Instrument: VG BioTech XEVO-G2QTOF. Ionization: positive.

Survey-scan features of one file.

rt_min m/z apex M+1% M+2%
11.86 103.133 4.4e2 - -
11.86 382.316 4.4e2 - -
11.87 190.958 6.6e2 - -
11.87 251.188 4.9e2 - -
11.87 331.208 3.5e2 - -
11.87 171.154 3.5e2 - -
11.88 608.291 5.1e2 - -
11.88 130.160 4.8e2 - -
11.88 170.096 5.2e2 - -
11.89 99.093 4.9e2 - -
11.89 147.932 6.5e2 - -
11.89 207.157 5.2e2 - -
11.89 139.124 3.9e2 - -
11.90 301.162 3.4e2 - -
11.90 187.127 3.4e2 - -
11.90 252.216 3.5e2 - -
11.90 88.076 5.5e2 - -
11.91 419.321 3.8e2 - -
11.91 215.125 5.1e2 - -
11.91 170.098 4.2e2 - -
11.91 608.296 4.9e2 - -
11.92 158.097 4.6e2 - -
11.92 245.116 3.8e2 - -
11.92 190.959 6.1e2 - -
11.93 606.280 6.8e2 - -
11.93 174.129 4.9e2 - -
11.93 245.114 4.8e2 - -
11.93 382.317 4.4e2 - -
11.93 207.160 7.7e2 - -
11.94 158.098 4.9e2 - -
11.96 338.342 5.9e2 - -
11.96 251.188 4.1e2 - -
11.98 171.149 6.8e2 11 -
11.98 149.931 6.0e2 - -
11.98 251.186 5.9e2 - -
11.98 130.162 4.2e2 - -
11.98 170.096 5.4e2 - -
11.98 149.930 4.7e2 - -
11.98 103.131 4.3e2 - -
11.99 215.126 3.6e2 - -
11.99 207.158 6.7e2 - -
11.99 182.187 3.4e2 - -
12.00 245.113 3.5e2 - -
12.00 251.188 6.2e2 - -
12.00 207.167 3.7e2 - -
12.00 382.320 4.0e2 - -
12.01 338.346 6.2e2 - -
12.01 338.341 6.6e2 - -
12.01 252.220 3.6e2 - -
12.01 259.155 3.5e2 - -
12.02 382.315 4.2e2 - -
12.02 606.281 4.6e2 - -
12.02 207.156 4.6e2 - -
12.03 130.162 4.2e2 12 -
12.03 174.125 4.1e2 - -
12.03 606.284 5.8e2 - -
12.03 88.078 3.8e2 - -
12.03 608.293 3.6e2 - -
12.04 215.125 4.1e2 - -
12.04 279.090 5.3e2 - -
12.04 114.091 3.5e2 - -
12.05 170.097 5.0e2 - -
12.05 146.983 5.1e2 - -
12.05 190.959 4.8e2 - -
12.05 382.318 4.0e2 - -
12.06 188.958 5.6e2 - -
12.07 182.191 5.4e2 - -
12.07 226.179 3.5e2 - -
12.07 139.125 4.8e2 - -
12.07 170.099 5.8e2 - -
12.07 250.179 4.4e2 - -
12.08 419.311 4.2e2 - -
12.08 251.185 5.9e2 - -
12.08 102.092 5.9e2 - -
12.08 606.267 4.0e2 - -
12.08 193.160 4.8e2 - -
12.08 211.175 3.6e2 - -
12.08 211.168 4.8e2 - -
12.08 175.150 4.0e2 - -
12.08 322.320 3.4e2 - -
12.09 606.294 4.1e2 - -
12.09 226.182 5.6e2 - -
12.09 321.318 5.5e2 - -
12.10 607.289 7.2e2 - -
12.10 207.158 4.6e2 - -
12.10 147.932 6.0e2 - -
12.10 114.094 3.7e2 - -
12.10 606.286 4.4e2 - -
12.11 99.094 4.0e2 - -
12.11 607.276 3.7e2 - -
12.11 608.292 3.4e2 - -
12.11 88.077 5.7e2 - -
12.11 190.958 4.7e2 - -
12.12 170.094 3.5e2 - -
12.12 251.190 3.5e2 - -
12.12 182.191 4.9e2 - -
12.12 188.955 3.7e2 - -
12.12 102.090 6.0e2 - -
12.12 340.345 3.4e2 - -
12.12 171.150 7.5e2 - -
12.13 187.128 3.4e2 - -
12.13 99.093 4.7e2 - -
12.13 139.123 4.2e2 - -
12.14 102.093 4.7e2 - -
12.15 382.319 4.1e2 - -
12.15 130.160 3.9e2 - -
12.15 607.290 7.5e2 - -
12.15 170.097 4.6e2 - -
12.15 215.130 3.9e2 - -
12.15 607.280 5.1e2 - -
12.15 606.287 4.2e2 - -
12.15 245.117 3.6e2 - -
12.16 103.130 4.5e2 - -
12.16 158.097 5.2e2 - -
12.16 259.155 3.4e2 - -
12.17 607.300 6.0e2 - -
12.17 85.079 3.8e2 - -
12.17 151.100 3.5e2 - -
12.17 130.160 4.3e2 - -
12.18 88.075 4.1e2 - -
12.18 149.024 4.1e2 - -
12.19 251.186 5.3e2 - -
12.19 279.094 8.2e2 - -
12.20 158.098 5.4e2 - -
12.21 99.092 4.8e2 - -
12.21 171.147 4.4e2 - -
12.22 182.191 4.4e2 - -
12.22 85.077 6.2e2 - -
12.22 251.187 5.5e2 - -
12.23 331.210 3.7e2 - -
12.23 114.092 4.4e2 - -
12.23 259.155 3.5e2 - -
12.23 171.151 6.2e2 - -
12.23 279.093 6.5e2 - -
12.24 103.133 4.8e2 - -
12.25 382.318 4.4e2 - -
12.26 99.092 4.0e2 - -
12.26 245.117 3.8e2 - -
12.26 251.188 5.7e2 - -
12.27 174.130 3.4e2 - -
12.27 207.163 4.6e2 - -
12.27 215.126 3.8e2 - -
12.27 158.097 5.6e2 - -
12.27 102.092 4.3e2 - -
12.27 182.191 4.0e2 - -
12.27 607.300 4.5e2 - -
12.28 170.097 5.0e2 - -
12.28 182.192 4.3e2 - -
12.28 610.192 4.0e2 - -
12.29 251.183 3.7e2 - -
12.29 259.149 3.5e2 - -
12.29 207.158 7.3e2 - -
12.29 147.932 6.2e2 - -
12.29 331.210 3.6e2 - -
12.29 88.077 6.2e2 - -
12.30 338.348 6.1e2 - -
12.30 188.959 6.0e2 - -
12.30 170.098 4.1e2 - -
12.31 610.186 7.4e2 - -
12.31 611.186 5.4e2 - -
12.31 251.186 4.5e2 - -
12.31 612.177 3.6e2 - -
12.32 182.191 4.2e2 - -
12.32 139.124 3.5e2 - -
12.32 174.129 3.4e2 - -
12.33 190.959 5.2e2 - -
12.33 245.116 3.6e2 - -
12.33 382.316 4.9e2 - -
12.33 130.160 4.2e2 - -
12.34 170.098 4.3e2 21 -
12.34 611.197 3.7e2 - -
12.34 252.218 3.4e2 - -
12.34 215.126 4.6e2 - -
12.35 338.345 6.0e2 - -
12.36 171.148 4.0e2 - -
12.37 139.125 3.4e2 - -
12.37 146.981 8.0e2 - -
12.38 130.160 4.1e2 - -
12.38 338.348 3.6e2 - -
12.38 171.151 5.1e2 - -
12.39 279.095 7.0e2 - -
12.39 245.117 4.5e2 - -
12.40 139.123 4.0e2 - -
12.40 190.960 5.1e2 - -
12.40 251.185 5.2e2 - -
12.40 103.131 3.7e2 - -
12.41 382.318 3.9e2 - -
12.42 607.299 3.7e2 - -
12.42 182.192 3.5e2 - -
12.42 245.116 3.3e2 - -
12.42 188.956 4.0e2 - -
12.44 147.931 5.6e2 - -
12.45 215.123 4.1e2 - -
12.45 338.344 6.1e2 - -
12.45 251.188 5.8e2 - -
12.46 215.128 3.9e2 - -
12.48 149.024 3.8e2 - -
12.48 174.129 3.5e2 - -
12.49 279.095 7.3e2 - -
12.49 85.077 5.1e2 - -
12.49 190.959 5.4e2 - -
12.50 174.128 4.1e2 - -
12.50 114.093 4.1e2 - -
12.51 259.153 4.2e2 - -
12.51 88.077 5.2e2 - -
12.51 99.092 6.0e2 - -
12.52 170.098 5.9e2 - -
12.52 103.132 5.4e2 - -
12.52 607.290 4.6e2 - -
12.53 171.150 4.7e2 - -
12.53 139.124 4.2e2 - -
12.53 215.129 3.8e2 - -
12.53 259.155 3.7e2 - -
12.53 245.113 4.5e2 - -
12.53 338.339 3.6e2 - -
12.54 182.192 4.6e2 - -
12.54 149.025 3.4e2 - -
12.54 88.076 5.1e2 - -
12.54 188.956 4.4e2 - -
12.55 215.127 4.9e2 - -
12.55 607.284 3.6e2 - -
12.56 245.116 3.4e2 - -
12.56 207.160 6.6e2 - -
12.56 188.959 5.4e2 - -
12.56 251.187 4.5e2 - -
12.56 174.129 5.0e2 - -
12.56 186.152 4.6e2 - -
12.57 427.380 5.8e2 - -
12.57 279.097 5.0e2 - -
12.57 99.093 4.2e2 - -
12.57 182.191 7.9e2 19 -
12.58 130.160 7.3e2 - -
12.58 234.017 6.6e2 - -
12.58 200.204 3.7e2 - -
12.59 236.030 6.6e2 - -
12.59 207.159 4.5e2 - -
12.59 427.376 4.4e2 - -
12.60 204.021 7.0e2 - -
12.60 162.994 3.6e2 - -
12.60 251.189 3.5e2 - -
12.60 349.184 3.5e2 - -
12.60 206.019 4.4e2 - -
12.60 99.092 4.0e2 - -
12.60 290.078 4.9e2 - -
12.60 205.041 4.5e2 - -
12.60 273.171 6.8e2 - -
12.61 200.201 3.7e2 - -
12.61 607.296 3.4e2 - -
12.62 279.095 5.7e2 - -
12.62 204.023 4.2e2 - -
12.62 190.956 3.8e2 - -
12.63 229.146 4.9e2 - -
12.63 273.167 5.6e2 - -
12.65 338.343 5.5e2 21 -
12.66 170.100 3.9e2 - -
12.67 188.958 3.7e2 - -
12.67 145.987 4.2e2 - -
12.67 149.932 3.5e2 - -
12.68 139.124 4.3e2 - -
12.68 158.097 5.0e2 - -
12.69 190.959 4.2e2 - -
12.69 750.533 4.0e2 68 -
12.69 764.538 4.1e2 - -
12.69 229.143 3.6e2 - -
12.69 105.953 4.1e2 - -
12.70 279.095 6.6e2 30 -
12.70 338.345 4.0e2 - -
12.70 147.983 3.4e2 - -
12.71 251.187 4.6e2 - -
12.71 750.522 4.0e2 - -
12.71 99.092 3.5e2 - -
12.72 174.129 3.8e2 - -
12.72 764.550 3.9e2 - -
12.72 124.088 3.6e2 - -
12.72 101.074 4.5e2 - -
12.72 234.016 4.2e2 - -
12.73 190.958 3.5e2 - -
12.73 215.126 3.4e2 - -
12.73 279.095 6.9e2 - -
12.73 171.149 3.4e2 - -
12.73 114.093 3.6e2 - -
12.74 331.210 3.7e2 - -
12.74 279.099 6.1e2 - -
12.74 382.312 3.5e2 - -
12.75 190.962 3.4e2 - -
12.75 359.241 4.4e2 - -
12.75 147.932 5.3e2 - -
12.75 257.136 3.9e2 - -
12.75 170.097 3.7e2 - -
12.75 251.183 4.8e2 - -
12.75 234.017 3.4e2 - -
12.75 252.218 5.2e2 - -
12.76 359.244 5.1e2 - -
12.76 171.152 5.1e2 - -
12.76 301.163 5.0e2 - -
12.76 217.105 4.3e2 - -
12.76 338.342 4.0e2 - -
12.76 190.989 4.4e2 - -
12.76 149.932 4.2e2 - -
12.76 236.028 3.4e2 - -
12.76 204.021 4.2e2 - -
12.77 331.210 4.5e2 - -
12.77 366.374 4.2e2 - -
12.77 230.144 4.4e2 - -
12.77 172.112 3.4e2 - -
12.77 279.093 6.1e2 32 -
12.77 259.153 4.6e2 - -
12.77 234.011 4.4e2 - -
12.77 382.322 3.4e2 - -
12.77 145.987 6.7e2 - -
12.78 226.012 6.8e2 - -
12.78 244.886 4.1e2 - -
12.78 190.002 3.8e2 - -
12.78 145.981 7.7e2 - -
12.78 151.037 7.0e2 - -
12.78 127.969 6.0e2 - -
12.78 148.039 5.1e2 - -
12.78 345.923 4.5e2 - -
12.78 146.955 4.1e2 - -
12.78 128.524 3.6e2 - -
12.78 213.019 3.4e2 - -
12.78 182.023 8.2e2 - -
12.78 85.076 7.9e2 - -
12.78 975.554 7.6e2 52 -
12.78 217.106 6.6e2 - -
12.78 169.028 6.5e2 - -
12.78 202.998 5.9e2 - -
12.78 447.045 5.7e2 - -
12.78 399.044 4.9e2 - -
12.78 100.958 4.8e2 - -
12.78 195.123 4.6e2 - -
12.78 527.855 4.0e2 - -
12.78 732.561 3.7e2 - -
12.78 926.585 3.4e2 - -
12.78 219.993 7.9e2 - -
12.78 954.613 7.1e2 - -
12.78 139.051 4.8e2 - -
12.78 585.445 5.6e2 - -
12.78 127.040 4.8e2 - -
12.79 750.513 5.3e2 - -
12.79 484.743 5.3e2 - -
12.79 780.550 5.1e2 - -
12.79 200.026 4.6e2 - -
12.79 299.202 4.4e2 - -
12.79 382.926 3.8e2 - -
12.79 631.334 3.6e2 - -
12.79 256.894 3.4e2 - -
12.79 585.452 6.1e2 53 -
12.79 645.292 6.0e2 - -
12.79 200.029 4.0e2 - -
12.79 117.074 3.8e2 - -
12.79 315.930 3.8e2 - -
12.79 805.443 3.5e2 - -
12.79 94.046 6.0e2 - -
12.79 803.442 5.7e2 - -
12.79 221.994 5.2e2 - -
12.79 565.268 5.2e2 37 -
12.79 525.219 4.9e2 37 -
12.79 336.919 4.8e2 - -
12.79 334.913 4.5e2 - -
12.79 750.505 4.3e2 - -
12.79 564.774 4.1e2 - -
12.79 145.983 3.7e2 - -
12.79 239.237 6.7e2 - -
12.79 180.008 6.1e2 - -
12.79 576.510 5.4e2 - -
12.79 330.894 4.3e2 - -
12.79 110.010 3.7e2 - -
12.79 486.268 3.5e2 - -
12.79 551.503 6.9e2 - -
12.79 273.897 6.1e2 - -
12.79 127.526 5.8e2 - -
12.79 265.894 4.1e2 - -
12.79 488.268 3.8e2 - -
12.79 484.739 3.7e2 - -
12.79 565.211 3.7e2 - -
12.79 276.900 3.5e2 - -
12.80 113.519 7.6e2 - -
12.80 263.896 7.6e2 - -
12.80 288.897 7.2e2 - -
12.80 158.988 6.4e2 - -
12.80 258.913 6.2e2 - -
12.80 274.903 6.0e2 - -
12.80 100.958 5.8e2 - -
12.80 252.860 5.5e2 - -
12.80 483.752 4.8e2 - -
12.80 100.013 4.5e2 - -
12.80 499.254 4.5e2 - -
12.80 174.958 4.2e2 - -
12.80 292.888 4.2e2 - -
12.80 157.993 3.6e2 - -
12.80 101.966 7.7e2 - -
12.80 146.984 8.2e2 - -
12.80 102.034 7.2e2 - -
12.80 303.903 5.9e2 - -
12.80 263.890 5.0e2 - -
12.80 160.984 4.4e2 - -
12.80 565.274 3.4e2 55 -
12.80 343.926 6.1e2 - -
12.80 153.995 5.3e2 - -
